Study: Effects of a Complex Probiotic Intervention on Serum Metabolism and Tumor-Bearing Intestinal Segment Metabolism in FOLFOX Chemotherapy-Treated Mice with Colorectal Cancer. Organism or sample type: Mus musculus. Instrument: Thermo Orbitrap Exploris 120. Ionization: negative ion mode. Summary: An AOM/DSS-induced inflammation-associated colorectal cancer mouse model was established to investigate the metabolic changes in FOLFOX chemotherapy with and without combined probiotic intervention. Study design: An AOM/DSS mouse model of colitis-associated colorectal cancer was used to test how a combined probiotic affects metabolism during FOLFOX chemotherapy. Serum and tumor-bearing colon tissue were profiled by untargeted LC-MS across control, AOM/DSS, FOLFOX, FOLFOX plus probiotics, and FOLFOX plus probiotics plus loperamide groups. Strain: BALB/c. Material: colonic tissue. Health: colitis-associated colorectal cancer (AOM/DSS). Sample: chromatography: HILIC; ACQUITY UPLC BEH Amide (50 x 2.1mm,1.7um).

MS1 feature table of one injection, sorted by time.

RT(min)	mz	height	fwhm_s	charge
3.00	99.008	5.4e5	9	-
3.00	139.051	3.1e5	3	-
3.00	175.024	1.9e5	7	-
3.00	112.988	1.7e5	3	-
3.01	87.008	1.6e6	3	-
3.01	214.048	1.1e6	3	-
3.01	159.965	7.9e5	18	-
3.01	407.986	7.4e5	3	-
3.01	426.160	7.0e5	4	-
3.01	307.122	4.7e5	3	-
3.01	233.077	4.6e5	4	-
3.01	119.017	4.4e5	3	-
3.01	299.001	3.7e5	9	-
3.01	262.092	3.6e5	2	-
3.01	173.056	3.6e5	4	-
3.01	187.072	3.3e5	3	-
3.01	221.984	3.3e5	6	-
3.01	230.114	3.2e5	3	-
3.01	310.009	2.3e5	3	-
3.01	314.979	2.3e5	8	-
3.01	102.056	1.5e5	2	-
3.02	434.946	8.0e5	5	1
3.02	532.922	6.0e5	5	-
3.02	187.001	6.0e5	5	-
3.02	505.962	5.0e5	3	-
3.02	396.978	4.5e5	6	1
3.02	603.939	3.5e5	3	-
3.02	246.020	3.1e5	5	-
3.02	510.932	3.0e5	6	-
3.02	412.955	2.9e5	7	-
3.02	238.993	2.9e5	7	-
3.02	228.063	2.3e5	5	-
3.02	592.931	2.1e5	7	-
3.02	649.850	2.0e5	7	-
3.03	984.723	8.7e5	3	-
3.03	952.714	8.5e5	4	1
3.03	650.849	8.0e5	6	1
3.03	1001.704	6.8e5	4	-
3.03	338.928	6.4e5	4	-
3.03	552.873	6.0e5	6	-
3.03	788.767	6.0e5	5	-
3.03	336.970	5.6e5	5	-
3.03	534.881	5.3e5	3	-
3.03	835.269	4.5e5	3	-
3.03	494.955	4.4e5	6	1
3.03	688.305	4.2e5	4	1
3.03	853.741	3.7e5	4	-
3.03	954.209	3.5e5	4	2
3.03	687.310	3.2e5	3	-
3.03	1002.201	3.1e5	3	1
3.03	438.902	2.9e5	4	-
3.03	840.752	2.9e5	5	-
3.03	401.208	2.4e5	5	-
3.03	630.899	2.3e5	3	-
3.03	412.906	2.3e5	5	-
3.03	608.908	2.1e5	4	-
3.03	883.263	1.9e5	3	-
3.03	377.208	1.9e5	5	-
3.03	534.921	1.6e5	3	-
3.03	355.917	1.5e5	4	-
3.03	381.240	1.5e5	6	-
3.04	980.738	2.1e6	3	1
3.04	454.916	2.0e6	4	-
3.04	552.894	1.8e6	3	1
3.04	604.863	1.7e6	5	-
3.04	736.793	1.6e6	4	-
3.04	737.789	1.4e6	3	-
3.04	940.803	1.3e6	3	1
3.04	1080.709	1.3e6	3	1
3.04	834.769	1.1e6	4	-
3.04	835.764	1.1e6	4	1
3.04	735.796	1.1e6	4	-
3.04	1078.715	1.0e6	3	1
3.04	356.939	9.7e5	4	-
3.04	452.899	9.4e5	6	-
3.04	436.905	8.9e5	4	-
3.04	650.873	8.6e5	3	-
3.04	886.750	8.2e5	3	-
3.04	903.726	7.8e5	4	1
3.04	748.850	7.8e5	3	-
3.04	71.875	7.3e5	3	-
3.04	606.861	7.2e5	5	-
3.04	932.748	7.2e5	3	1
3.04	1002.698	7.2e5	4	1
3.04	786.283	6.5e5	3	1
3.04	833.773	5.8e5	3	2
3.04	1178.686	5.8e5	3	-
3.04	1038.778	5.7e5	3	-
3.04	737.294	5.6e5	4	-
3.04	1099.681	5.5e5	3	1
3.04	690.808	5.5e5	5	-
3.04	1176.692	5.4e5	3	-
3.04	1050.690	5.2e5	3	2
3.04	854.737	5.2e5	5	-
3.04	689.808	5.1e5	5	-
3.04	855.733	5.1e5	5	2
3.04	1120.644	4.9e5	4	1
3.04	738.289	4.8e5	4	-
3.04	951.719	4.7e5	3	-
3.04	902.730	4.4e5	4	-
3.04	931.750	4.4e5	3	-
3.04	836.265	4.2e5	4	2
3.04	1000.706	4.2e5	3	-
3.04	1119.650	3.8e5	4	-
3.04	785.287	3.7e5	3	-
3.04	805.748	3.7e5	5	2
3.04	953.215	3.5e5	3	-
3.04	353.208	3.4e5	5	-
3.04	904.228	3.4e5	4	1
3.04	1030.729	3.3e5	3	2
3.04	884.258	3.2e5	3	-
3.04	97.978	3.1e5	4	-
3.04	510.882	3.1e5	5	-
3.04	1148.672	3.0e5	3	1
3.04	933.250	3.0e5	3	1
3.04	736.298	2.9e5	3	-
3.04	72.097	2.8e5	3	-
3.04	82.762	2.8e5	3	-
3.04	379.224	2.8e5	5	-
3.04	1071.657	2.5e5	4	-
3.04	76.313	2.5e5	5	-
3.04	887.737	2.4e5	5	-
3.04	886.248	2.4e5	4	-
3.04	1118.652	2.3e5	3	-
3.04	87.199	1.9e5	3	-
3.04	813.806	1.8e5	3	-
3.04	340.926	1.7e5	3	-
3.04	1098.687	1.7e5	3	-
3.04	715.791	1.6e5	4	-
3.04	730.836	1.6e5	5	-
3.04	666.802	1.5e5	5	-
3.05	738.780	6.9e5	5	-
3.05	804.753	2.5e5	5	-
3.05	755.764	2.5e5	5	-
3.05	638.813	2.4e5	6	-
3.05	144.973	2.2e5	5	-
3.05	1022.667	2.2e5	5	1
3.05	639.808	2.2e5	7	-
3.05	132.946	2.2e5	5	-
3.05	453.896	2.1e5	6	-
3.05	855.239	2.0e5	5	-
3.05	592.830	2.0e5	5	-
3.05	1021.672	1.9e5	4	-
3.05	1139.618	1.8e5	3	-
3.05	170.969	1.6e5	6	-
3.05	1141.610	1.6e5	4	-
3.05	171.006	1.6e5	7	-
3.05	1102.170	1.6e5	3	2
3.05	1054.171	1.6e5	3	-
3.05	640.803	1.6e5	5	-
3.05	1121.146	1.5e5	3	2
3.06	550.875	1.2e6	7	1
3.06	219.098	1.1e6	2	-
3.06	253.130	9.6e5	3	-
3.06	707.772	4.5e5	7	-
3.06	756.760	4.2e5	5	-
3.06	706.776	3.5e5	3	-
3.06	202.938	3.0e5	3	-
3.06	253.092	2.8e5	6	-
3.06	1072.650	2.7e5	4	-
3.06	1005.678	2.7e5	5	-
3.06	739.772	2.6e5	6	-
3.06	742.775	2.5e5	9	-
3.06	657.787	2.5e5	5	-
3.06	391.152	2.0e5	4	-
3.06	922.698	1.9e5	5	-
3.06	1103.656	1.8e5	5	1
3.06	807.242	1.6e5	7	1
3.06	1070.658	1.6e5	3	-
3.07	87.008	2.0e6	3	-
3.07	648.850	1.3e6	7	-
3.07	211.082	8.9e5	2	-
3.07	119.017	6.3e5	3	-
3.07	179.038	6.2e5	3	-
3.07	177.040	4.0e5	3	-
3.07	806.741	3.6e5	7	-
3.07	757.754	3.5e5	5	-
3.07	206.066	3.4e5	3	-
3.07	807.736	3.3e5	7	-
3.07	159.029	3.3e5	8	-
3.07	689.783	3.3e5	7	-
3.07	708.763	3.1e5	4	-
3.07	658.783	2.7e5	7	-
3.07	237.061	2.7e5	3	-
3.07	112.988	2.5e5	2	-
3.07	956.686	2.2e5	6	-
3.07	824.720	2.1e5	8	1
3.07	242.043	2.0e5	3	-
3.07	907.694	1.8e5	3	2
3.07	86.024	1.8e5	3	-
3.08	394.877	9.2e5	9	-
3.08	159.077	7.4e5	3	-
3.08	114.980	5.3e5	13	-
3.08	190.035	4.6e5	3	-
3.08	709.756	2.4e5	5	-
3.08	134.047	2.3e5	3	-
3.08	147.946	2.2e5	3	-
3.08	102.019	2.0e5	3	-
3.09	158.970	7.7e5	13	-
3.09	102.056	5.0e5	3	-
